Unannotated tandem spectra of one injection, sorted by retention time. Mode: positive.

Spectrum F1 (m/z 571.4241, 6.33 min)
{"peakList": {"89.058": 3.4, "133.084": 4.2, "227.199": 100.0, "228.202": 15.3, "553.395": 13.5, "554.398": 4.6, "571.423": 9.4}}

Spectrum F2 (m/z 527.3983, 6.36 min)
{"peakList": {"89.058": 2.6, "133.084": 3.5, "227.199": 100.0, "228.202": 14.5, "509.367": 15.2, "510.370": 4.5, "527.398": 5.3}}

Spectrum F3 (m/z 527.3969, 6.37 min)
{"peakList": {"89.058": 2.6, "133.084": 2.9, "227.199": 100.0, "228.203": 13.8, "509.369": 16.3, "510.372": 4.3, "527.397": 4.7}}

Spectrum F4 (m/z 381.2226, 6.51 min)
{"peakList": {"80.950": 6.9, "95.083": 8.0, "109.099": 17.0, "123.114": 9.1, "179.178": 24.8, "223.205": 7.8, "319.231": 8.0, "321.208": 11.4, "379.243": 11.9, "381.220": 100.0}}

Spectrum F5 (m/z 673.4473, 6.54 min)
{"peakList": {"85.098": 11.0, "87.043": 7.6, "89.058": 11.4, "133.081": 11.7, "147.081": 12.6, "227.198": 8.1, "451.222": 7.8, "481.254": 7.6, "671.437": 19.8, "673.445": 100.0}}

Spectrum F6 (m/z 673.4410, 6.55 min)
{"peakList": {"89.058": 27.2, "121.069": 15.7, "165.088": 22.5, "177.108": 19.9, "200.100": 19.6, "241.216": 24.3, "271.148": 17.3, "670.419": 15.4, "671.437": 30.6, "673.445": 100.0}}

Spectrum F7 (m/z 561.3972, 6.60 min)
{"peakList": {"89.059": 5.3, "121.060": 5.7, "133.084": 6.4, "136.124": 6.1, "303.239": 5.2, "319.261": 6.8, "325.273": 4.3, "363.256": 6.0, "505.273": 4.3, "561.391": 100.0}}

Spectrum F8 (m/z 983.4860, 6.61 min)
{"peakList": {"482.326": 12.6, "684.384": 10.5, "743.398": 11.4, "803.434": 11.8, "863.451": 11.5, "923.463": 26.4, "979.484": 12.8, "981.509": 48.7, "981.638": 15.7, "983.488": 100.0}}

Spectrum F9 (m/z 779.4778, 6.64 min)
{"peakList": {"133.082": 2.7, "177.110": 4.2, "227.201": 7.6, "228.205": 7.9, "576.112": 3.0, "775.529": 5.3, "776.480": 4.6, "776.526": 6.2, "777.502": 13.9, "779.477": 100.0}}

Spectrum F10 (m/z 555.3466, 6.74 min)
{"peakList": {"133.083": 4.0, "135.117": 3.9, "177.112": 4.8, "227.199": 100.0, "228.202": 24.6, "231.210": 4.8, "255.229": 16.2, "256.228": 5.8, "553.297": 13.3, "555.345": 26.4}}

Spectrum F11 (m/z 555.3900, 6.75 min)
{"peakList": {"133.084": 5.5, "227.199": 100.0, "228.203": 11.3, "229.207": 2.1, "255.228": 12.6, "256.233": 5.4, "509.368": 5.3, "552.862": 3.4, "553.303": 10.2, "555.394": 19.0}}

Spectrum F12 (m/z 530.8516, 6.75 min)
{"peakList": {"133.084": 12.1, "155.097": 6.1, "177.111": 6.6, "255.231": 100.0, "256.236": 18.3, "275.108": 6.2, "276.154": 7.0, "457.279": 14.6, "522.338": 8.4, "529.298": 53.1}}

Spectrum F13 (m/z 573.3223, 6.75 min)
{"peakList": {"133.089": 7.9, "177.112": 7.7, "227.199": 15.2, "255.233": 14.3, "259.237": 6.3, "439.305": 9.9, "566.879": 6.1, "570.362": 7.1, "571.458": 6.7, "573.324": 100.0}}

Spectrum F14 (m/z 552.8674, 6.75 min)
{"peakList": {"133.082": 2.5, "227.199": 100.0, "228.203": 12.2, "255.231": 14.4, "493.280": 2.7, "509.365": 2.7, "551.330": 2.4}}

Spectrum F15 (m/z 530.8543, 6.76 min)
{"peakList": {"133.085": 10.8, "177.110": 11.4, "255.232": 100.0, "256.232": 10.1, "457.279": 17.1, "458.280": 9.9, "522.335": 12.0, "522.845": 7.7, "529.296": 83.3, "530.848": 11.8}}

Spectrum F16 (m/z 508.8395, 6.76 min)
{"peakList": {"89.058": 7.4, "133.086": 5.0, "177.109": 5.5, "211.204": 4.9, "227.199": 100.0, "228.202": 13.0, "255.230": 89.3, "256.238": 14.0, "387.254": 6.2, "507.289": 18.9}}

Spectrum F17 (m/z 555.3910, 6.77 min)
{"peakList": {"89.058": 3.9, "177.109": 4.2, "227.198": 100.0, "228.202": 21.4, "255.229": 9.4, "256.234": 2.9, "509.365": 3.3, "553.310": 5.6, "553.368": 3.6, "555.395": 12.6}}

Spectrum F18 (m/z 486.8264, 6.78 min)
{"peakList": {"89.058": 7.0, "95.085": 4.7, "133.085": 12.1, "177.112": 5.2, "211.197": 3.5, "255.229": 100.0, "256.233": 12.7, "413.251": 8.9, "478.309": 3.8, "485.268": 33.1}}

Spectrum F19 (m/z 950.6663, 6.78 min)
{"peakList": {"89.059": 7.2, "133.084": 8.5, "177.110": 2.8, "255.230": 100.0, "256.234": 15.4, "257.235": 2.7, "950.664": 32.2}}

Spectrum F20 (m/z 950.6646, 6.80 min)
{"peakList": {"89.058": 8.1, "133.084": 14.6, "177.109": 5.5, "221.133": 2.8, "255.230": 100.0, "256.233": 17.2, "387.308": 3.0, "947.612": 2.4, "950.668": 33.3}}

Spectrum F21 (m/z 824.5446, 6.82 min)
{"peakList": {"255.231": 4.5, "256.234": 2.7, "257.238": 1.7, "595.332": 2.4, "820.591": 1.8, "821.590": 1.4, "824.546": 100.0}}

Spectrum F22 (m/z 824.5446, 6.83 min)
{"peakList": {"255.232": 4.0, "256.234": 2.4, "257.236": 2.0, "595.327": 2.0, "820.589": 1.8, "821.594": 1.4, "824.544": 100.0}}

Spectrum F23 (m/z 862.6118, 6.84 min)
{"peakList": {"89.058": 6.9, "133.085": 7.1, "177.110": 2.6, "255.230": 100.0, "256.235": 17.8, "862.611": 39.9}}

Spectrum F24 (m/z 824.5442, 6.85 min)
{"peakList": {"255.230": 3.9, "256.234": 2.5, "595.328": 1.8, "820.592": 2.7, "821.596": 1.3, "824.544": 100.0}}

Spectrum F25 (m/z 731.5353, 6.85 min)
{"peakList": {"89.059": 4.6, "133.084": 6.4, "177.111": 2.0, "255.230": 100.0, "256.233": 17.2, "713.506": 4.4, "714.510": 2.1, "731.535": 16.0}}

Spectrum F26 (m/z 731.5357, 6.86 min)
{"peakList": {"89.058": 4.7, "133.084": 6.5, "177.111": 2.3, "255.231": 100.0, "256.234": 15.7, "713.505": 8.7, "714.508": 2.9, "731.537": 27.4}}

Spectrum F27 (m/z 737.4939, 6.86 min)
{"peakList": {"735.488": 100.0, "737.495": 10.5}}

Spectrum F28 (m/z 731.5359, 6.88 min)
{"peakList": {"89.058": 3.9, "133.084": 5.4, "255.231": 100.0, "256.234": 17.4, "713.505": 6.2, "714.509": 2.3, "731.536": 16.1}}

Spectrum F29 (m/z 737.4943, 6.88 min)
{"peakList": {"735.488": 100.0, "737.495": 10.4}}

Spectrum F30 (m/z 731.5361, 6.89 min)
{"peakList": {"89.058": 5.4, "133.084": 6.8, "177.111": 2.1, "255.231": 100.0, "256.234": 17.2, "257.238": 2.2, "713.505": 5.7, "714.508": 2.1, "731.537": 17.2}}

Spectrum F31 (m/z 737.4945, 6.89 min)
{"peakList": {"735.488": 100.0, "737.494": 10.5}}

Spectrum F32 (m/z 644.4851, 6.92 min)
{"peakList": {"89.058": 3.8, "133.084": 4.6, "177.110": 2.1, "255.231": 100.0, "256.234": 17.6, "419.225": 2.3, "625.452": 10.4, "626.457": 2.9, "642.479": 37.9, "644.483": 2.8}}

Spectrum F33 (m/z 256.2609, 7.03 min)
{"peakList": {"83.080": 20.8, "85.101": 28.3, "90.062": 17.5, "101.060": 27.5, "136.048": 19.2, "139.109": 18.3, "165.086": 21.7, "214.214": 15.8, "239.150": 26.7, "256.261": 100.0}}

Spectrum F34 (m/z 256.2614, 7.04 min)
{"peakList": {"80.943": 2.5, "85.103": 5.1, "88.076": 5.4, "97.099": 3.7, "107.929": 2.8, "138.119": 2.5, "171.133": 2.7, "172.989": 2.5, "185.935": 5.3, "256.263": 100.0}}

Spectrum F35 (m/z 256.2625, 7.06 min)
{"peakList": {"88.074": 2.0, "93.068": 1.9, "102.089": 1.9, "128.955": 1.6, "135.114": 1.4, "155.057": 1.4, "157.100": 1.5, "215.258": 1.9, "253.111": 2.0, "256.260": 100.0}}

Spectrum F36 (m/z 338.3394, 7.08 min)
{"peakList": {"81.067": 71.1, "97.102": 71.1, "121.096": 97.4, "133.091": 84.2, "175.115": 57.9, "195.171": 100.0, "218.872": 65.8, "252.098": 63.2, "279.253": 81.6, "338.344": 86.8}}

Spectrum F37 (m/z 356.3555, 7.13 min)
{"peakList": {"93.038": 5.6, "118.069": 6.3, "122.939": 5.8, "321.317": 7.0, "322.339": 5.4, "331.302": 19.7, "332.305": 11.7, "338.342": 100.0, "339.351": 12.7, "354.325": 12.1}}

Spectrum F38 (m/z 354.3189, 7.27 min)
{"peakList": {"79.062": 9.9, "83.083": 10.5, "85.046": 9.0, "95.014": 13.8, "131.086": 15.3, "313.284": 26.6, "331.299": 100.0, "332.296": 13.8, "352.329": 17.4, "354.317": 32.9}}

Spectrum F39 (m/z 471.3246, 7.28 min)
{"peakList": {"153.127": 48.1, "233.223": 42.3, "311.288": 67.3, "333.243": 61.5, "348.207": 46.1, "357.271": 59.6, "363.163": 42.3, "468.377": 44.2, "469.313": 100.0, "469.531": 80.8}}

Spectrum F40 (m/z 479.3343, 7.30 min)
{"peakList": {"85.066": 5.4, "90.978": 6.8, "93.069": 5.1, "98.982": 9.3, "133.083": 9.3, "155.095": 5.6, "197.220": 6.4, "296.867": 6.2, "406.114": 6.0, "479.331": 100.0}}

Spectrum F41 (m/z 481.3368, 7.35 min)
{"peakList": {"81.070": 4.0, "89.058": 17.1, "133.084": 27.1, "177.111": 12.1, "221.137": 4.6, "269.251": 3.3, "283.261": 100.0, "284.266": 19.6, "309.192": 3.6, "479.335": 26.1}}

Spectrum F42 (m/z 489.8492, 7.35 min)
{"peakList": {"85.099": 5.3, "89.054": 4.7, "121.098": 5.6, "133.082": 4.7, "171.141": 20.4, "239.234": 6.1, "283.262": 100.0, "284.267": 22.0, "377.213": 7.0, "488.310": 5.4}}

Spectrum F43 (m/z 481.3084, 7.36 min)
{"peakList": {"87.042": 2.4, "89.058": 14.3, "133.084": 11.2, "177.110": 10.1, "221.138": 3.2, "239.236": 4.3, "283.261": 68.6, "284.269": 13.9, "479.332": 7.3, "481.307": 100.0}}

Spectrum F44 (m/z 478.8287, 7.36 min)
{"peakList": {"87.042": 2.7, "89.059": 17.8, "109.098": 3.8, "133.083": 15.2, "177.109": 5.3, "221.135": 5.4, "283.262": 100.0, "284.264": 9.5, "285.266": 2.8, "470.821": 2.7}}

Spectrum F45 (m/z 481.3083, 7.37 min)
{"peakList": {"89.058": 9.5, "124.078": 1.7, "133.084": 14.0, "177.110": 10.7, "239.236": 4.0, "283.262": 68.2, "284.266": 9.5, "285.266": 1.8, "479.333": 3.3, "481.307": 100.0}}

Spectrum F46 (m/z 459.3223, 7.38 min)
{"peakList": {"89.058": 22.0, "133.084": 26.5, "134.088": 4.7, "177.112": 13.5, "178.114": 5.4, "221.136": 6.7, "283.261": 100.0, "284.265": 22.7, "307.262": 5.0, "457.349": 27.0}}

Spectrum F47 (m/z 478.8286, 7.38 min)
{"peakList": {"89.058": 11.0, "133.084": 12.2, "188.103": 3.5, "199.168": 2.9, "221.138": 2.9, "239.233": 3.9, "283.262": 100.0, "284.263": 28.5, "377.212": 2.9, "470.318": 6.4}}

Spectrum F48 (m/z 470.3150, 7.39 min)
{"peakList": {"89.060": 10.6, "133.083": 5.5, "144.076": 4.2, "177.109": 4.5, "188.104": 4.4, "239.237": 10.0, "283.263": 100.0, "284.264": 20.5, "351.196": 3.9, "470.318": 16.3}}

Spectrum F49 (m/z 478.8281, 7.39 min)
{"peakList": {"83.085": 3.4, "85.101": 4.5, "89.059": 16.6, "133.084": 17.2, "177.110": 8.6, "188.104": 3.6, "239.232": 4.4, "255.232": 8.5, "283.262": 100.0, "284.267": 17.0}}

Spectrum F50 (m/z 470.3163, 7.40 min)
{"peakList": {"89.058": 15.4, "133.082": 7.6, "177.109": 10.3, "283.259": 100.0, "284.263": 29.1, "307.218": 5.4, "307.723": 6.7, "427.202": 6.0, "468.313": 7.6, "470.321": 21.0}}

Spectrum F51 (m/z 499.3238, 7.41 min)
{"peakList": {"95.083": 5.9, "133.084": 5.6, "166.090": 4.2, "199.165": 3.8, "219.122": 2.5, "283.260": 38.2, "284.265": 9.3, "496.328": 3.4, "497.331": 3.6, "499.323": 100.0}}

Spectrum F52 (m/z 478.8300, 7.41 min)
{"peakList": {"87.042": 10.0, "89.058": 22.9, "133.081": 5.8, "166.086": 5.4, "171.139": 6.8, "239.239": 8.5, "255.230": 34.4, "283.262": 100.0, "284.263": 9.8, "333.190": 5.9}}

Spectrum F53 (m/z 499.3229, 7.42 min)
{"peakList": {"239.231": 2.0, "261.255": 3.2, "283.262": 18.2, "284.265": 2.5, "381.291": 1.9, "441.319": 2.3, "496.324": 2.4, "496.823": 2.0, "497.345": 3.3, "499.323": 100.0}}

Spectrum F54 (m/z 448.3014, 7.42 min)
{"peakList": {"95.083": 16.1, "98.979": 27.1, "171.136": 25.2, "239.148": 16.1, "239.233": 34.7, "255.234": 13.6, "281.252": 14.2, "283.218": 12.3, "283.262": 100.0, "432.963": 10.4}}

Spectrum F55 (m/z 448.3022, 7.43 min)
{"peakList": {"89.058": 10.3, "123.116": 14.5, "133.083": 12.2, "166.088": 12.5, "171.133": 20.9, "178.787": 12.2, "239.243": 21.9, "283.266": 100.0, "284.271": 11.9, "446.246": 21.9}}

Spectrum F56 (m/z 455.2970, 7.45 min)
{"peakList": {"100.036": 5.0, "171.134": 6.0, "215.110": 5.8, "232.866": 5.4, "239.239": 9.3, "255.228": 5.0, "283.256": 12.2, "353.220": 6.2, "452.290": 8.9, "455.294": 100.0}}

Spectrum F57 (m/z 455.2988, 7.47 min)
{"peakList": {"83.084": 6.2, "91.060": 7.7, "98.981": 6.4, "135.080": 5.6, "143.107": 10.3, "177.161": 9.2, "256.264": 9.0, "283.261": 12.3, "373.268": 5.4, "455.296": 100.0}}

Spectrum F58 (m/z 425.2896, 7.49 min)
{"peakList": {"89.062": 9.3, "93.068": 7.3, "129.139": 11.0, "131.065": 7.3, "144.072": 9.0, "163.106": 8.0, "165.087": 7.6, "231.142": 11.0, "289.288": 10.3, "425.292": 100.0}}

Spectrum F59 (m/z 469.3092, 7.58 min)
{"peakList": {"171.137": 2.5, "177.121": 2.5, "196.993": 3.8, "213.140": 2.6, "213.971": 3.8, "283.255": 3.5, "292.797": 2.3, "351.209": 2.1, "466.527": 5.7, "469.315": 100.0}}

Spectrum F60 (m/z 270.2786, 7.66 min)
{"peakList": {"85.100": 1.9, "149.093": 3.0, "170.155": 3.4, "171.846": 1.7, "270.276": 100.0}}

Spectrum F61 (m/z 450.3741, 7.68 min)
{"peakList": {"133.084": 3.3, "239.147": 2.8, "283.262": 100.0, "284.264": 14.9, "285.269": 3.2, "433.351": 15.1}}

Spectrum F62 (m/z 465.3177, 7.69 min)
{"peakList": {"135.115": 9.5, "154.008": 9.1, "211.996": 10.9, "215.129": 8.1, "290.356": 7.7, "345.269": 10.7, "346.283": 8.1, "405.296": 8.6, "463.315": 8.8, "465.316": 100.0}}

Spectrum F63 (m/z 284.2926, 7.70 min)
{"peakList": {"85.099": 3.6, "88.078": 3.8, "95.083": 4.1, "97.103": 3.4, "101.070": 3.7, "151.153": 5.7, "181.152": 3.2, "196.178": 4.5, "261.830": 3.9, "284.292": 100.0}}

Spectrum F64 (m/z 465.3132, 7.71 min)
{"peakList": {"81.068": 10.8, "89.060": 10.8, "144.073": 13.1, "149.129": 17.3, "223.056": 10.8, "239.146": 15.0, "263.274": 10.5, "345.278": 17.3, "405.296": 32.7, "465.318": 100.0}}

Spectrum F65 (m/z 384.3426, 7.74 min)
{"peakList": {"83.087": 15.6, "86.063": 6.8, "95.081": 6.8, "107.081": 7.3, "114.088": 6.3, "149.135": 13.8, "180.184": 6.8, "321.325": 10.0, "338.340": 100.0, "339.340": 12.7}}

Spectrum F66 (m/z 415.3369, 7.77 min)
{"peakList": {"87.048": 11.6, "107.086": 11.0, "119.079": 13.5, "121.102": 11.0, "133.091": 11.3, "149.131": 10.1, "194.109": 9.1, "309.275": 100.0, "310.279": 18.9, "413.302": 10.7}}

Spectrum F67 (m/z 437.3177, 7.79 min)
{"peakList": {"81.067": 2.4, "87.046": 2.8, "98.983": 65.5, "116.994": 5.6, "256.220": 2.6, "267.174": 5.0, "318.185": 2.8, "435.205": 3.1, "435.314": 2.8, "437.321": 100.0}}

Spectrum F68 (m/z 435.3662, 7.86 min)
{"peakList": {"98.983": 100.0, "100.985": 4.7, "116.992": 10.1, "267.177": 5.4, "281.097": 4.4, "286.162": 6.2, "309.281": 6.9, "315.313": 4.9, "383.168": 4.4, "433.277": 5.7}}

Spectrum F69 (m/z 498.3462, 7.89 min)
{"peakList": {"81.069": 7.1, "89.057": 27.7, "133.083": 16.9, "177.111": 13.7, "311.293": 100.0, "312.298": 32.0, "495.321": 17.5, "495.821": 8.7, "496.332": 7.2, "498.352": 36.1}}

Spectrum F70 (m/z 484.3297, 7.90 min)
{"peakList": {"89.061": 11.8, "133.085": 14.3, "188.103": 11.8, "197.223": 8.4, "227.197": 20.8, "311.294": 100.0, "312.295": 17.5, "313.302": 9.3, "440.176": 7.8, "482.274": 8.2}}

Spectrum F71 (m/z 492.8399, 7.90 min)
{"peakList": {"89.058": 10.6, "95.084": 5.5, "131.071": 4.3, "133.082": 9.0, "177.109": 11.6, "221.138": 5.0, "227.198": 7.1, "297.273": 5.0, "311.293": 100.0, "312.296": 24.0}}

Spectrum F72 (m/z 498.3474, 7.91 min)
{"peakList": {"87.042": 9.8, "89.058": 20.5, "133.085": 20.9, "177.109": 17.4, "221.140": 4.8, "311.295": 100.0, "312.297": 37.2, "495.325": 62.2, "495.823": 46.8, "496.326": 7.4}}

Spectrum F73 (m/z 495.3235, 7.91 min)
{"peakList": {"89.058": 23.5, "95.085": 3.5, "111.116": 2.4, "133.084": 21.1, "171.137": 3.4, "177.113": 11.5, "221.136": 5.0, "311.294": 100.0, "312.296": 17.9, "495.322": 79.6}}

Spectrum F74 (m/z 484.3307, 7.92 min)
{"peakList": {"89.055": 6.2, "133.084": 7.2, "166.089": 6.2, "177.113": 5.8, "210.112": 4.0, "232.135": 4.0, "311.249": 6.9, "311.295": 100.0, "312.297": 15.6, "481.351": 7.1}}

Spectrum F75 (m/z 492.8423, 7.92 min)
{"peakList": {"85.098": 2.6, "89.058": 13.0, "133.084": 11.6, "171.138": 9.0, "177.113": 8.2, "227.200": 3.3, "297.278": 4.0, "311.293": 100.0, "312.266": 3.1, "312.297": 19.3}}

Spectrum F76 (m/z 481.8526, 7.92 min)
{"peakList": {"95.082": 12.0, "171.137": 21.0, "173.149": 9.5, "232.139": 8.4, "265.159": 14.7, "267.269": 13.1, "311.292": 100.0, "312.294": 18.6, "457.800": 5.9, "480.304": 16.5}}

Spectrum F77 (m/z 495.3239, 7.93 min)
{"peakList": {"89.059": 11.7, "133.084": 13.6, "155.098": 4.6, "171.140": 3.7, "177.112": 10.6, "227.198": 3.8, "311.294": 88.9, "312.297": 18.3, "313.302": 2.9, "495.322": 100.0}}

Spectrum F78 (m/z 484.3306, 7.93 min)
{"peakList": {"87.042": 5.2, "89.059": 7.8, "95.083": 5.9, "133.084": 12.2, "177.109": 7.7, "188.103": 5.1, "267.272": 6.6, "311.292": 100.0, "312.296": 26.1, "421.244": 5.0}}

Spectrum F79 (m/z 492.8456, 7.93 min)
{"peakList": {"89.058": 25.2, "117.092": 4.4, "131.072": 6.7, "133.084": 33.3, "177.107": 9.4, "195.245": 4.7, "297.274": 6.8, "311.291": 100.0, "312.298": 23.1, "313.301": 7.3}}

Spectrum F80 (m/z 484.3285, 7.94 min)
{"peakList": {"85.099": 5.5, "89.058": 14.7, "133.084": 9.0, "134.086": 3.9, "232.136": 4.3, "254.140": 3.9, "267.270": 4.9, "268.273": 4.7, "311.294": 100.0, "312.294": 24.6}}

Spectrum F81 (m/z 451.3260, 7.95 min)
{"peakList": {"89.058": 17.5, "109.100": 7.6, "123.115": 6.9, "133.084": 12.0, "171.126": 5.5, "222.149": 6.1, "227.199": 7.4, "267.271": 6.8, "311.293": 100.0, "312.295": 22.2}}

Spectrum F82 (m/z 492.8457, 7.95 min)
{"peakList": {"85.100": 5.0, "89.056": 16.4, "109.101": 5.6, "124.080": 5.5, "133.082": 14.4, "146.091": 5.7, "199.165": 7.5, "311.294": 100.0, "312.298": 7.6, "490.007": 5.0}}

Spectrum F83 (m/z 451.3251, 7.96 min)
{"peakList": {"85.104": 12.3, "89.058": 36.2, "98.982": 12.6, "133.085": 22.0, "183.180": 13.8, "221.134": 10.0, "229.201": 9.6, "267.246": 9.4, "311.294": 100.0, "312.300": 12.5}}

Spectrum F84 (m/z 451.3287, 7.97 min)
{"peakList": {"81.067": 7.5, "89.059": 5.1, "102.066": 4.8, "111.115": 6.0, "133.084": 25.1, "177.111": 22.7, "221.145": 6.8, "311.292": 100.0, "312.296": 21.6, "313.295": 7.9}}

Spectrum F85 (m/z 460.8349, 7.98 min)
{"peakList": {"81.068": 9.5, "86.104": 11.0, "89.054": 12.8, "167.056": 10.7, "177.105": 15.9, "283.262": 100.0, "284.264": 11.9, "297.281": 13.8, "311.293": 81.3, "318.189": 10.1}}

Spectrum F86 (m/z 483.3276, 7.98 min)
{"peakList": {"83.084": 13.4, "89.060": 10.4, "115.111": 9.8, "133.081": 11.3, "144.074": 10.6, "175.128": 9.8, "311.295": 100.0, "312.299": 21.3, "480.550": 7.9, "483.328": 83.8}}

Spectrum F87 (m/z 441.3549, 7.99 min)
{"peakList": {"85.097": 8.4, "97.096": 7.5, "134.087": 8.1, "203.124": 7.5, "232.116": 10.6, "311.294": 24.2, "383.311": 10.2, "438.452": 6.2, "438.501": 23.3, "441.352": 100.0}}

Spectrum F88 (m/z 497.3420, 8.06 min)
{"peakList": {"123.121": 2.2, "159.122": 2.4, "281.068": 1.8, "283.179": 1.9, "317.318": 1.7, "343.225": 1.7, "377.290": 1.7, "494.569": 10.9, "495.567": 1.8, "497.346": 100.0}}

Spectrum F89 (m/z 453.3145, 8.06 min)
{"peakList": {"87.042": 3.0, "126.056": 6.4, "282.258": 3.2, "311.289": 12.8, "427.204": 4.0, "439.158": 4.0, "453.318": 100.0}}

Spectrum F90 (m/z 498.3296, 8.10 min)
{"peakList": {"123.035": 21.0, "124.082": 21.7, "221.224": 21.0, "311.295": 100.0, "312.265": 18.9, "377.332": 19.6, "440.963": 21.0, "475.398": 25.2, "495.273": 23.8, "495.320": 23.1}}

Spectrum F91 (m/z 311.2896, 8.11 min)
{"peakList": {"81.069": 4.9, "83.087": 1.3, "88.074": 2.0, "97.065": 1.5, "105.068": 1.4, "124.083": 1.4, "270.282": 5.2, "271.275": 1.2, "309.285": 1.3, "311.293": 100.0}}

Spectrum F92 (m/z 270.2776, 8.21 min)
{"peakList": {"83.084": 3.6, "85.100": 3.7, "97.099": 4.2, "148.016": 3.1, "238.251": 3.0, "270.276": 100.0}}

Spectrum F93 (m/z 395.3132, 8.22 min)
{"peakList": {"135.115": 8.2, "151.122": 6.5, "253.260": 6.9, "271.149": 9.6, "282.827": 7.6, "393.198": 6.9, "393.290": 7.6, "393.319": 24.4, "393.359": 7.9, "395.310": 100.0}}

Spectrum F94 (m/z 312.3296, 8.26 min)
{"peakList": {"123.117": 79.6, "169.153": 40.8, "266.257": 53.1, "271.281": 46.9, "310.315": 100.0}}

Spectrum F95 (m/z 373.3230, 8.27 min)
{"peakList": {"85.098": 14.6, "183.212": 9.9, "268.268": 9.9, "311.246": 12.6, "311.291": 100.0, "312.297": 13.7, "313.300": 9.6, "353.350": 7.3, "355.072": 11.7, "371.330": 13.5}}

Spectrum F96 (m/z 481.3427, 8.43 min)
{"peakList": {"101.045": 9.7, "141.065": 7.2, "171.076": 8.1, "178.159": 7.5, "199.165": 11.9, "231.166": 7.2, "261.151": 7.2, "311.284": 8.1, "312.299": 9.7, "481.348": 100.0}}

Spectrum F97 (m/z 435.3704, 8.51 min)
{"peakList": {"85.099": 8.7, "98.982": 100.0, "116.993": 11.4, "153.004": 4.7, "194.996": 5.1, "228.997": 5.2, "267.165": 12.0, "268.171": 3.2, "433.301": 6.1, "433.351": 4.1}}

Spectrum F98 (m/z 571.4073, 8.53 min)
{"peakList": {"81.029": 13.0, "87.043": 7.0, "101.097": 6.7, "115.109": 26.6, "185.133": 7.6, "227.199": 10.9, "231.192": 7.5, "243.173": 7.0, "569.400": 100.0, "571.411": 13.4}}

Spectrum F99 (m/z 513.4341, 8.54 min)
{"peakList": {"87.044": 2.0, "101.090": 2.6, "116.085": 3.4, "117.089": 3.3, "142.027": 3.6, "204.130": 2.0, "283.269": 3.4, "470.359": 2.2, "511.301": 2.7, "511.361": 100.0}}

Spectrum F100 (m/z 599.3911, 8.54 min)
{"peakList": {"87.043": 50.0, "89.063": 47.6, "95.085": 55.9, "135.100": 44.0, "188.104": 64.3, "227.201": 67.8, "509.390": 51.2, "596.425": 63.1, "597.446": 100.0, "597.516": 73.8}}

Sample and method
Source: Homo sapiens
MS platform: maXis impact HD
Run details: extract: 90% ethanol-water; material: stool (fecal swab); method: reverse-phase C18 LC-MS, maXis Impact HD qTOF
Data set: American Gut Phase 1 - Metabolomics
Tags: human, stool, fecal, metabolome
MassIVE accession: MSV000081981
